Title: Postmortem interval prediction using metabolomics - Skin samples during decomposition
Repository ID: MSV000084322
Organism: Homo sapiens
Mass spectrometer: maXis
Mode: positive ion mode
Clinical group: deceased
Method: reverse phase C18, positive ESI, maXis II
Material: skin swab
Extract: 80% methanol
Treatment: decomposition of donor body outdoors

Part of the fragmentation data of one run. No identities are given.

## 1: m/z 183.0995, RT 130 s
{"msms": [[93.0362,75],[110.0237,117],[124.0779,72],[125.0288,80],[131.9780,72],[139.1124,110],[147.1212,102],[153.0556,161],[154.0587,69],[155.1094,61],[158.9715,86],[159.9645,238],[162.8617,29],[165.0900,165],[166.0831,75],[170.0510,66],[177.9814,78],[183.0991,999]]}

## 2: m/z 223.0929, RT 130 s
{"msms": [[95.0820,123],[109.0280,266],[111.1080,136],[135.0779,94],[137.9595,123],[157.9875,143],[163.0650,69],[184.0359,132],[186.0798,72],[200.9618,96],[203.9962,34],[204.1369,89],[205.1248,174],[205.1438,150],[206.0799,103],[207.1667,83],[221.0596,110],[223.0930,999]]}

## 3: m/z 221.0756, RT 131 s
{"msms": [[105.0448,16],[131.9912,26],[178.9974,85],[183.0640,96],[203.1255,52],[205.0863,64],[207.0858,53],[221.0758,999]]}

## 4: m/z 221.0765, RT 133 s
{"msms": [[105.0342,42],[135.1052,62],[136.1089,71],[145.1024,53],[163.0111,61],[193.1192,66],[199.0188,49],[203.1103,32],[205.1150,43],[216.0208,52],[221.0748,999]]}

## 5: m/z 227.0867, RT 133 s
{"msms": [[79.0650,36],[99.0478,121],[105.0210,115],[105.0336,111],[110.0001,85],[111.0826,79],[143.1090,63],[149.0489,289],[163.0969,172],[167.0665,156],[178.0659,297],[185.0112,107],[191.0967,73],[197.1062,79],[203.9914,109],[208.0723,196],[209.0636,87],[209.1236,85],[209.1378,69],[210.1344,26],[211.0390,125],[211.0618,119],[211.0944,332],[212.1012,57],[218.9887,135],[227.0885,999]]}

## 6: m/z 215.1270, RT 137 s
{"msms": [[169.0530,86],[171.9555,34],[179.0694,115],[179.1097,91],[180.0947,104],[181.0851,78],[198.1425,63],[199.0161,86],[199.1021,71],[200.0998,76],[215.1246,999]]}

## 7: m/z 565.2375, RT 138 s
{"msms": [[123.0466,33],[137.0304,33],[154.0773,34],[177.1590,37],[179.0792,31],[199.0494,39],[230.0664,31],[233.0873,44],[249.1411,31],[251.1232,999],[252.0485,33],[252.1199,111],[253.0863,40],[263.0878,31],[263.1224,44],[283.0330,36],[283.1337,47],[287.0498,37],[295.1310,32],[303.0854,32],[308.1278,43],[335.1898,44],[337.1002,248],[338.1017,51],[365.0867,61],[365.1272,58],[366.1465,34],[371.0937,48],[380.0932,34],[401.0889,33],[463.6666,43],[483.3202,38],[563.1178,39],[563.1591,30]]}

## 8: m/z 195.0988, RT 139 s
{"msms": [[150.0930,101],[176.1342,110],[179.0763,130],[195.0978,999]]}

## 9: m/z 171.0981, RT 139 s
{"msms": [[97.0917,194],[107.9531,162],[109.0758,38],[125.0957,256],[143.1083,211],[153.0321,214],[153.0850,546],[171.1004,999]]}

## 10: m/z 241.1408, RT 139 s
{"msms": [[103.0711,76],[106.0427,89],[111.0403,138],[117.0464,116],[123.0762,51],[164.0788,149],[167.0705,127],[169.0900,67],[175.0024,114],[181.0453,112],[182.0867,136],[193.0992,91],[195.0898,100],[197.1321,62],[200.1978,60],[205.1233,80],[223.1346,348],[224.1614,134],[225.1219,123],[241.1440,999]]}

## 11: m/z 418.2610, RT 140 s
{"msms": [[101.0631,126],[133.0902,91],[145.0795,58],[163.0503,112],[172.1218,80],[177.1078,75],[179.1228,76],[189.1095,130],[195.1084,159],[209.0834,69],[214.9676,86],[221.0716,59],[229.1328,81],[233.0640,209],[233.0861,140],[241.1440,67],[259.0492,64],[285.0526,69],[285.0793,75],[289.0902,78],[307.0925,62],[323.1577,62],[341.0294,112],[356.1982,61],[358.2162,73],[389.1791,91],[395.0286,78],[397.1189,62],[401.0652,78],[401.1137,62],[401.1692,58],[401.2354,999],[402.1270,75],[402.2432,225],[416.1167,58],[418.2609,67]]}

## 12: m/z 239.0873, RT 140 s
{"msms": [[79.9290,76],[95.0854,280],[105.0376,156],[111.1229,35],[117.0930,171],[124.0352,35],[151.0675,130],[163.0060,95],[163.0670,780],[163.1075,150],[164.0608,145],[164.0757,97],[176.1143,111],[179.0951,93],[185.0828,85],[186.1037,137],[217.0148,80],[221.1353,85],[223.1125,113],[237.0995,43],[239.0909,999]]}

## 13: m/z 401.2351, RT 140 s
{"msms": [[93.0621,86],[101.0528,116],[105.0321,112],[113.0494,103],[127.0745,99],[129.0544,126],[133.0872,399],[134.0788,92],[145.0833,255],[160.9856,99],[161.0013,82],[171.1208,107],[177.1168,111],[183.0496,80],[183.0933,101],[189.1051,181],[190.0623,112],[195.0441,133],[195.0954,229],[195.1113,166],[207.1046,177],[207.1237,166],[215.1308,126],[220.0701,95],[221.0755,95],[233.0751,111],[241.1414,103],[249.1106,88],[278.0016,101],[295.1224,97],[299.1184,88],[325.9576,86],[335.1016,130],[345.1512,126],[355.0732,84],[401.2365,999]]}

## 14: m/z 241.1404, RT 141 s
{"msms": [[91.0577,31],[109.0627,41],[111.0765,34],[112.1079,45],[113.0660,52],[125.0949,59],[126.0498,55],[132.0985,42],[163.0857,42],[164.0638,28],[168.1005,22],[181.0408,42],[181.1245,37],[183.0998,25],[197.1267,25],[200.2064,36],[205.0721,39],[207.1367,36],[223.0492,36],[223.1005,48],[223.1192,39],[224.1217,32],[225.1016,39],[225.1478,30],[233.0775,24],[239.1279,55],[241.1377,999]]}

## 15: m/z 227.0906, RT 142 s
{"msms": [[93.0722,154],[127.0723,167],[139.1115,157],[140.0493,151],[149.0571,106],[151.1174,112],[155.0536,243],[155.0716,243],[162.1294,192],[171.0582,259],[181.0052,170],[181.0208,186],[181.0439,999],[182.0569,234],[193.1231,160],[196.9931,183],[200.2299,58],[208.1030,205],[209.0356,157],[209.0764,445],[209.1388,436],[210.0717,224],[211.0971,167],[211.1248,131],[211.1600,135],[219.0787,102]]}

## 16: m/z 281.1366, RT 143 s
{"msms": [[84.0425,60],[95.0459,67],[107.0741,60],[115.0767,76],[123.1194,68],[124.1145,66],[125.1002,61],[132.0092,75],[139.1077,74],[151.0741,45],[181.1215,69],[181.1547,84],[184.0768,59],[185.1541,54],[205.1949,56],[207.0941,55],[213.1885,48],[219.0669,55],[221.1170,102],[223.1380,41],[237.0706,66],[245.2133,44],[248.9745,45],[251.1052,48],[253.0102,75],[258.0284,52],[259.0428,42],[262.1205,69],[263.2333,46],[265.1396,52],[265.2129,51],[265.2576,127],[271.0522,51],[277.0392,49],[279.1113,53],[281.1342,999]]}

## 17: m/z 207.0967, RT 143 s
{"msms": [[95.0760,193],[96.0900,188],[105.0435,214],[113.0602,107],[145.1040,162],[150.1209,139],[162.0126,141],[165.1169,153],[171.0406,182],[175.0396,133],[207.0989,999]]}

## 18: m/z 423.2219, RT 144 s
{"msms": [[109.0247,54],[109.0669,73],[125.0241,68],[161.1377,58],[162.9424,92],[163.0482,77],[176.0930,90],[180.0366,81],[180.9880,92],[189.1249,72],[193.0359,69],[198.9889,64],[207.0680,51],[209.0500,87],[209.0815,137],[210.0635,67],[211.0502,89],[212.0611,65],[227.2031,58],[233.0640,54],[235.1008,159],[236.0836,53],[236.1040,69],[237.1175,64],[243.0800,63],[253.0678,71],[261.0394,54],[263.0959,67],[265.0725,68],[291.0931,81],[299.1843,54],[313.0670,68],[325.1071,60],[385.2145,58],[421.1192,73],[423.2213,999]]}

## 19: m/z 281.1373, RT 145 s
{"msms": [[94.0408,55],[95.0827,76],[97.0643,43],[97.1021,45],[122.0490,62],[137.1203,64],[139.0517,144],[149.0592,70],[161.0971,49],[167.0999,65],[171.1140,58],[177.1687,58],[179.1793,45],[182.0120,50],[203.0617,43],[204.0448,70],[210.0630,77],[214.1224,69],[215.0242,56],[219.0957,75],[223.1193,59],[234.1495,65],[241.0148,62],[247.1971,44],[247.2453,102],[248.2366,65],[263.2395,42],[264.0724,42],[264.1218,44],[264.2058,62],[265.1413,181],[265.1663,59],[265.2546,44],[279.0893,164],[279.2409,46],[281.1367,999]]}

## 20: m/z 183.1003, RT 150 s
{"msms": [[123.0767,29],[125.0927,225],[127.0785,109],[165.0843,179],[167.1077,99],[168.1049,112],[177.9809,97],[179.0598,126],[183.0991,999]]}

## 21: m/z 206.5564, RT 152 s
{"msms": [[84.9727,292],[85.0381,999],[95.0398,195],[105.0072,231],[105.0321,313],[123.0415,203],[123.0874,227],[160.9654,268],[184.1004,195],[197.0105,235],[199.0501,231]]}

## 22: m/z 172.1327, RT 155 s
{"msms": [[95.0708,131],[109.1004,235],[113.0447,87],[113.0631,121],[125.0933,131],[131.0639,177],[135.0829,160],[137.1036,44],[150.0156,492],[153.0982,153],[154.1166,310],[155.1319,204],[172.1294,999]]}

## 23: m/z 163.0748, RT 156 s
{"msms": [[105.0332,928],[163.0779,999]]}

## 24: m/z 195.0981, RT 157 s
{"msms": [[108.0929,166],[111.0784,135],[131.0898,162],[135.0472,194],[139.0013,152],[153.1273,249],[175.0821,197],[175.1037,259],[177.0188,111],[177.1045,128],[179.0802,118],[192.0359,124],[195.0992,999]]}

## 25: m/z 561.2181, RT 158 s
{"msms": [[195.0302,49],[213.0433,72],[231.0539,186],[232.0549,38],[249.0665,197],[250.0703,34],[251.0623,34],[337.1058,106],[365.1299,37],[385.1496,34],[387.0185,55],[387.1320,999],[388.1267,154],[389.1146,48],[405.1320,75],[527.1645,36]]}

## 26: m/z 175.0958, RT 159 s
{"msms": [[77.0608,128],[83.0764,347],[91.0534,354],[95.0776,234],[113.0850,135],[129.0754,255],[129.0889,347],[156.1077,326],[157.0835,999],[164.0048,297]]}

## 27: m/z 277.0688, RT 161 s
{"msms": [[95.0764,880],[105.0744,775],[139.1126,865],[179.1151,522],[185.0056,790],[209.1144,447],[223.1317,745],[233.1109,805],[235.0762,790],[237.0729,880],[237.1041,596],[241.1584,656],[245.0543,716],[256.1392,999],[259.0713,626],[259.1678,686],[261.0866,999],[268.0375,641],[275.0864,522],[275.1209,611],[275.2111,462]]}

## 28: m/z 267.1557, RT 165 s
{"msms": [[95.0826,41],[96.0863,31],[121.0675,29],[127.0671,36],[159.0704,32],[168.0678,28],[169.0709,16],[172.0762,30],[187.0668,41],[191.1358,39],[205.0619,39],[209.1199,23],[211.0753,26],[213.0793,9],[217.0766,31],[229.0710,38],[231.1297,28],[233.0994,11],[243.0584,14],[243.0964,25],[247.0871,21],[248.2444,28],[249.0439,23],[249.0774,77],[249.1102,259],[250.1080,112],[250.1523,24],[251.1170,31],[251.1926,39],[261.0287,21],[265.1020,61],[267.1559,999]]}

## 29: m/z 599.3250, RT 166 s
{"msms": [[95.0786,86],[136.0941,61],[167.0969,83],[170.0527,75],[183.0533,61],[187.0799,67],[221.0746,109],[227.1440,75],[249.0903,109],[251.0917,67],[253.1402,86],[254.1416,67],[267.1288,117],[268.1256,63],[272.0791,59],[281.1316,221],[283.1057,74],[283.1489,543],[285.1353,82],[286.1191,71],[293.1378,84],[297.0866,68],[319.1228,61],[337.1042,324],[338.1311,75],[340.1254,68],[355.2352,71],[357.1717,59],[359.0674,82],[365.1185,71],[408.0404,72],[474.1721,66],[509.2501,86],[568.1398,66],[597.2527,138],[599.3231,999]]}

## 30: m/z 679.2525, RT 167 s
{"msms": [[337.0590,95],[337.1014,510],[338.1154,84],[365.0486,49],[365.1317,999],[366.1383,191],[367.1484,40]]}

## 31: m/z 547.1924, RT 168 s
{"msms": [[149.0566,45],[233.0787,207],[235.0835,32],[265.1379,46],[283.1441,39],[323.1347,35],[336.2176,31],[336.9860,54],[337.1040,999],[337.9945,34],[338.1056,171],[339.0940,84],[525.9792,32],[545.1609,79],[545.2034,161]]}

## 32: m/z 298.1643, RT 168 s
{"msms": [[109.1049,448],[111.0844,543],[119.0830,577],[122.1037,491],[129.0537,568],[140.0520,543],[152.1284,422],[154.1271,517],[165.0903,474],[166.1001,353],[181.0819,620],[205.0189,327],[213.0932,439],[218.0992,413],[219.1065,482],[233.2319,517],[235.0500,439],[247.0791,465],[249.0447,345],[250.1443,612],[251.1445,500],[257.1527,362],[257.2371,629],[261.1128,594],[262.1228,482],[262.1404,379],[263.1156,560],[279.1214,999],[280.1178,767],[280.1425,517],[281.0349,586],[281.1661,551],[296.1333,405],[296.2917,336],[296.3146,353],[298.1640,887]]}

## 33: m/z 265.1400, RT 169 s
{"msms": [[95.0822,22],[97.0677,20],[107.0486,17],[121.0967,27],[123.0823,20],[131.0692,19],[155.0505,24],[159.0743,58],[161.1290,23],[167.0955,20],[167.1107,17],[175.1254,26],[179.0639,23],[183.1036,22],[187.0322,24],[187.0806,37],[189.1230,22],[191.0944,29],[201.1259,19],[203.1201,20],[207.1071,51],[207.1490,22],[210.1584,19],[211.1133,20],[229.1275,19],[231.1112,19],[231.1441,24],[235.0352,25],[243.0228,24],[247.1231,18],[249.0598,35],[249.1121,247],[249.1795,39],[263.1335,32],[263.2379,20],[265.1379,999]]}

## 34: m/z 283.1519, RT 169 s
{"msms": [[85.1003,500],[87.0794,350],[95.0845,999],[109.1014,837],[111.0723,350],[123.0396,543],[125.1155,306],[131.0555,425],[132.0962,375],[139.1507,325],[141.1492,400],[168.1000,406],[171.1431,393],[173.1339,362],[177.1561,350],[182.1513,294],[185.0889,350],[189.0915,331],[192.9895,306],[199.1963,287],[200.1790,362],[205.0806,331],[207.0793,474],[213.1664,412],[217.0848,306],[224.1059,406],[225.0709,868],[227.2045,312],[229.0616,418],[247.2241,518],[263.1370,500],[265.1369,705],[265.2435,468],[266.2654,668],[267.1321,337],[281.1317,856]]}

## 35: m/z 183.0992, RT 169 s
{"msms": [[76.8853,145],[91.0526,236],[97.0660,236],[99.0429,228],[111.0804,205],[121.0991,283],[123.0772,173],[125.0562,240],[125.1002,55],[127.0988,71],[130.9284,177],[139.1031,134],[141.9531,169],[147.0731,153],[155.0832,228],[160.9681,197],[165.0841,153],[165.1214,47],[167.1149,244],[169.0741,319],[177.9599,212],[183.0974,999]]}

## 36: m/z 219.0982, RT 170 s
{"msms": [[87.0461,134],[105.0171,328],[105.0289,241],[110.8977,47],[117.0908,113],[144.0576,168],[155.1054,197],[156.1088,79],[157.1335,92],[161.0565,144],[166.0753,194],[171.0563,47],[172.1153,178],[173.1169,841],[173.9680,92],[174.1259,205],[179.0247,131],[179.0643,126],[197.0119,121],[201.0973,241],[201.1433,126],[215.0220,278],[217.1106,139],[219.0996,999]]}

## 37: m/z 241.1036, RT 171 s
{"msms": [[93.0739,73],[95.0524,71],[106.0019,21],[110.1052,57],[121.0571,45],[125.0927,109],[125.9142,18],[143.1088,161],[163.0627,50],[165.0531,62],[165.0719,58],[167.1080,97],[178.8159,20],[179.1074,68],[180.1482,48],[181.1277,35],[182.0948,48],[183.1587,19],[187.0936,32],[189.1010,49],[195.1053,37],[196.1109,66],[203.0540,53],[205.1230,34],[207.1405,73],[223.0870,87],[223.1248,45],[225.1085,64],[241.1052,999]]}

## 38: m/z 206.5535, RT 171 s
{"msms": [[105.0261,999],[106.0346,666],[123.0757,786],[149.0882,586],[163.1087,706],[179.0976,626],[184.0685,493],[185.0576,519],[185.0865,480],[199.0352,493],[203.0355,666]]}

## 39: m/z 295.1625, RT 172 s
{"msms": [[91.0577,29],[121.1075,21],[123.1217,20],[135.0822,42],[137.0926,27],[139.0250,38],[139.0519,70],[148.1204,22],[151.1100,33],[157.1110,33],[163.1137,24],[169.1241,15],[183.1422,23],[188.0715,36],[203.0890,31],[207.0479,46],[209.1064,47],[213.0764,16],[230.1230,27],[248.1080,31],[253.1319,19],[259.1200,27],[261.1324,23],[263.0714,25],[271.1088,22],[273.0784,16],[277.1023,14],[277.2166,18],[278.1702,30],[278.2159,30],[279.1823,29],[285.0706,33],[293.1000,43],[293.1703,98],[293.2046,47],[295.1631,999]]}

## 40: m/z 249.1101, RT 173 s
{"msms": [[117.0917,81],[143.1026,81],[149.0555,209],[157.0557,57],[159.0868,160],[162.0512,60],[162.8730,65],[171.1132,79],[174.0425,32],[177.0175,47],[204.0666,69],[221.0770,22],[221.0992,63],[229.0671,74],[231.0244,44],[231.1407,65],[232.0520,62],[232.1502,65],[233.1186,68],[233.1496,76],[238.0397,57],[245.0226,49],[249.1083,999]]}
